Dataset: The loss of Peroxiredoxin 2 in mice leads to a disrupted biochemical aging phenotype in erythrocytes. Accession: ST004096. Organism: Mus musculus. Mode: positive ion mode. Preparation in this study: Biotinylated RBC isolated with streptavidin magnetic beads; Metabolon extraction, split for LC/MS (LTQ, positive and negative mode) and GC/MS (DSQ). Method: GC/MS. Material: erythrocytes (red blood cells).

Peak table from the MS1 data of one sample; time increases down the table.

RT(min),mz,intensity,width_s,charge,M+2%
10.12,204.2,1.2e5,1,-,-
10.12,148.1,9.6e4,2,-,-
10.12,174.2,1.9e5,2,1,20
10.12,130.2,6.6e4,3,-,-
10.13,299.2,8.3e4,3,-,-
10.16,256.3,1.6e5,1,-,-
10.16,209.1,9.0e4,3,1,-
10.16,157.2,1.2e5,1,1,-
10.16,142.3,9.3e4,1,-,-
10.16,149.1,7.1e4,4,-,-
10.22,117.0,7.7e4,2,-,-
10.24,72.3,2.0e5,1,-,-
10.24,148.3,1.0e5,1,-,-
10.24,189.2,7.5e4,1,-,-
10.24,221.2,6.8e4,2,-,-
10.24,305.2,6.7e4,3,-,-
10.25,218.2,2.7e5,2,1,-
10.25,216.6,2.4e5,2,-,-
10.25,319.3,1.5e5,2,-,-
10.25,205.2,1.3e5,3,-,-
10.25,133.1,1.0e5,5,-,-
10.25,306.2,6.5e4,2,1,-
10.25,209.1,9.2e4,2,1,-
10.25,216.2,8.4e4,3,-,-
10.26,219.2,1.1e5,2,-,-
10.26,148.1,8.0e4,1,-,-
10.26,205.8,6.7e4,2,-,-
10.26,149.2,7.5e4,3,-,-
10.27,204.1,2.9e5,2,-,-
10.28,193.2,7.7e4,3,-,-
10.28,95.9,7.6e4,2,-,-
10.28,128.9,1.4e5,2,-,-
10.28,190.5,6.5e4,4,-,-
10.29,129.3,7.3e4,3,-,-
10.30,206.4,1.4e5,5,-,-
10.31,204.3,8.3e4,2,-,-
10.31,96.1,7.2e4,2,-,-
10.32,218.3,8.3e4,2,-,-
10.33,191.2,1.6e5,2,-,-
10.33,145.3,1.0e5,2,-,-
